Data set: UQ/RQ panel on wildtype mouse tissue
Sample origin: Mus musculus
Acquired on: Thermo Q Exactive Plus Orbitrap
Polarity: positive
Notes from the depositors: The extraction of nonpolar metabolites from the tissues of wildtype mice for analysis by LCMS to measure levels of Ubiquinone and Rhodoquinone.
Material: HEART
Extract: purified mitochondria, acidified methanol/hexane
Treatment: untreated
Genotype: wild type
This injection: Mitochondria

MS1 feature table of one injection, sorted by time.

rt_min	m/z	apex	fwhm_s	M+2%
8.13	894.715	2.5e4	2	-
8.13	917.697	2.2e4	5	-
8.13	912.723	1.9e4	1	-
8.13	746.561	1.8e4	5	-
8.13	633.647	1.7e4	3	-
8.13	601.465	1.8e4	8	-
8.13	731.492	1.8e4	5	-
8.13	682.486	2.1e4	34	-
8.13	726.453	1.7e4	4	-
8.14	793.606	2.1e4	2	-
8.14	751.530	1.9e4	4	-
8.14	694.637	1.5e4	7	-
8.14	669.624	4.8e4	58	-
8.14	639.606	2.8e4	5	-
8.14	629.501	1.8e4	8	-
8.15	638.615	5.7e4	17	-
8.15	869.716	2.7e4	3	-
8.15	886.704	1.7e4	7	-
8.15	867.693	1.7e4	3	-
8.15	664.615	1.8e4	3	-
8.15	836.587	1.7e4	3	-
8.15	682.637	1.6e4	10	-
8.15	624.601	1.6e4	1	-
8.15	700.558	1.5e4	5	-
8.16	791.549	1.6e4	4	-
8.16	721.495	1.5e4	3	-
8.16	777.592	1.5e4	1	-
8.16	631.544	2.8e4	53	-
8.16	880.624	2.5e4	11	-
8.16	686.532	2.1e4	1	-
8.16	806.577	1.8e4	26	-
8.17	790.586	1.6e4	12	-
8.17	924.759	1.7e4	5	-
8.17	649.440	1.6e4	5	-
8.17	707.492	1.5e4	5	-
8.17	806.569	1.5e4	1	-
8.18	762.563	1.6e4	13	-
8.18	661.504	2.2e4	4	-
8.18	879.626	3.3e4	6	-
8.19	869.703	2.9e4	8	-
8.19	792.583	2.4e4	11	-
8.19	920.707	2.2e4	29	-
8.19	835.583	2.0e4	3	-
8.19	793.596	1.8e4	1	-
8.19	806.582	1.7e4	1	-
8.19	641.586	1.8e4	1	-
8.19	666.638	5.2e4	16	-
8.19	731.495	2.0e4	8	-
8.19	677.482	1.9e4	12	-
8.19	649.451	1.6e4	1	-
8.20	767.533	1.9e4	29	-
8.20	775.579	1.8e4	10	-
8.20	652.634	1.5e4	11	-
8.21	624.604	1.6e4	4	-
8.21	710.513	1.6e4	1	-
8.21	726.465	1.7e4	2	-
8.21	911.716	2.3e4	7	-
8.21	710.501	1.8e4	1	-
8.21	870.712	1.7e4	8	-
8.21	648.477	1.5e4	2	-
8.22	898.754	1.9e4	7	-
8.22	686.412	4.0e4	3	-
8.22	601.469	2.0e4	2	-
8.22	836.586	2.0e4	10	-
8.22	649.437	1.8e4	4	-
8.22	673.527	1.8e4	2	-
8.22	791.545	1.5e4	1	-
8.22	659.507	1.6e4	2	-
8.23	819.596	1.5e4	5	-
8.24	894.707	1.9e4	9	-
8.24	793.596	2.2e4	7	-
8.24	774.581	1.7e4	2	-
8.24	746.570	1.6e4	3	-
8.24	776.585	1.8e4	9	-
8.24	659.513	1.7e4	7	-
8.25	832.644	1.6e4	5	-
8.25	686.416	3.7e4	4	-
8.25	879.613	2.9e4	2	-
8.25	639.616	2.2e4	2	-
8.25	656.524	1.7e4	3	-
8.25	649.446	1.7e4	2	-
8.25	791.557	1.6e4	2	-
8.25	923.759	2.4e4	3	-
8.26	643.368	1.7e4	2	-
8.26	814.651	1.6e4	5	-
8.26	687.406	1.5e4	13	-
8.26	751.530	1.5e4	2	-
8.26	727.463	1.7e4	50	-
8.27	907.636	1.5e4	1	-
8.27	774.592	1.7e4	12	-
8.27	717.554	1.5e4	11	-
8.27	689.529	1.9e4	2	-
8.28	726.453	1.8e4	5	-
8.28	774.441	1.8e4	1	-
8.28	931.866	2.4e4	1	-
8.29	704.517	2.2e4	74	-
8.29	835.570	2.1e4	1	-
8.29	923.763	3.0e4	1	-
8.29	713.444	2.8e4	21	-
8.29	792.590	2.4e4	5	-
8.29	661.505	2.3e4	16	-
8.29	911.704	2.1e4	5	-
8.29	690.530	1.8e4	2	-
8.29	749.537	1.7e4	1	-
8.29	936.821	1.6e4	3	-
8.29	705.512	1.6e4	14	-
8.29	656.526	1.6e4	6	-
8.30	749.548	1.6e4	1	-
8.30	879.622	2.9e4	14	-
8.30	673.532	1.8e4	4	-
8.31	686.543	2.7e4	21	-
8.31	788.613	2.4e4	82	-
8.31	949.284	2.1e4	13	58
8.31	682.485	2.0e4	9	-
8.31	629.503	2.0e4	8	-
8.31	701.406	2.3e4	2	-
8.31	950.281	2.0e4	8	-
8.31	700.559	1.7e4	9	-
8.31	706.507	1.5e4	8	-
8.31	936.834	1.9e4	2	-
8.32	927.185	2.3e4	12	-
8.32	923.758	2.1e4	2	-
8.32	880.614	1.9e4	3	-
8.32	898.747	1.7e4	2	-
8.32	902.684	1.5e4	4	-
8.32	836.575	1.5e4	2	-
8.32	642.512	3.4e4	169	-
8.32	631.546	2.9e4	14	-
8.32	792.583	2.4e4	2	-
8.32	928.187	2.4e4	7	-
8.32	956.877	2.2e4	8	-
8.32	907.642	2.2e4	7	-
8.32	907.855	1.5e4	7	-
8.32	793.594	2.2e4	2	-
8.32	905.842	1.9e4	5	-
8.32	957.867	1.6e4	3	-
8.33	751.527	2.1e4	4	-
8.33	811.557	1.5e4	5	-
8.33	936.816	2.1e4	2	-
8.33	832.641	1.9e4	5	-
8.33	948.283	2.3e4	12	-
8.33	667.641	1.7e4	48	-
8.33	881.618	1.6e4	1	-
8.34	686.413	3.9e4	10	-
8.34	792.579	2.6e4	11	-
8.34	682.487	1.9e4	3	-
8.34	639.618	1.8e4	2	-
8.34	762.562	1.8e4	5	-
8.34	891.669	1.7e4	11	-
8.34	757.468	1.6e4	4	-
8.34	929.188	2.2e4	11	-
8.34	617.470	2.0e4	47	-
8.34	751.539	1.8e4	1	-
8.34	806.575	1.8e4	15	-
8.34	746.560	1.7e4	2	-
8.34	894.698	1.7e4	1	-
8.34	677.483	1.7e4	3	-
8.34	819.601	1.6e4	3	-
8.34	858.667	1.5e4	3	-
8.34	886.701	1.5e4	10	-
8.34	614.485	3.3e4	20	-
8.34	951.794	3.2e4	11	48
8.34	905.863	2.8e4	2	-
8.34	705.511	2.0e4	6	-
8.34	633.647	1.8e4	3	-
8.34	666.465	1.7e4	17	-
8.34	867.685	1.5e4	3	-
8.34	931.860	3.5e4	10	-
8.34	935.824	2.6e4	6	-
8.34	912.258	1.8e4	12	-
8.35	730.563	2.5e4	36	-
8.35	880.622	1.9e4	4	-
8.35	791.557	1.8e4	8	-
8.35	794.611	1.7e4	3	-
8.35	721.491	1.6e4	3	-
8.35	814.646	1.5e4	8	-
8.35	710.506	1.8e4	7	-
8.35	673.534	1.8e4	2	-
8.35	911.701	1.7e4	1	-
8.35	629.505	1.7e4	2	-
8.35	707.490	1.7e4	8	-
8.36	930.858	4.9e4	12	-
8.36	923.774	1.8e4	1	-
8.36	690.525	1.6e4	3	-
8.36	911.259	4.0e4	13	-
8.36	894.711	2.3e4	2	-
8.36	746.563	1.9e4	11	-
8.36	958.272	1.7e4	12	-
8.36	879.828	1.6e4	2	-
8.36	935.818	2.8e4	3	-
8.36	719.546	1.8e4	8	-
8.37	774.459	2.7e4	4	-
8.37	686.529	2.1e4	1	-
8.37	871.712	1.8e4	2	-
8.37	957.272	1.7e4	14	-
8.37	757.460	1.6e4	4	-
8.37	733.557	1.6e4	5	-
8.38	645.502	2.1e4	13	-
8.38	744.579	1.9e4	7	-
8.38	721.496	1.8e4	2	-
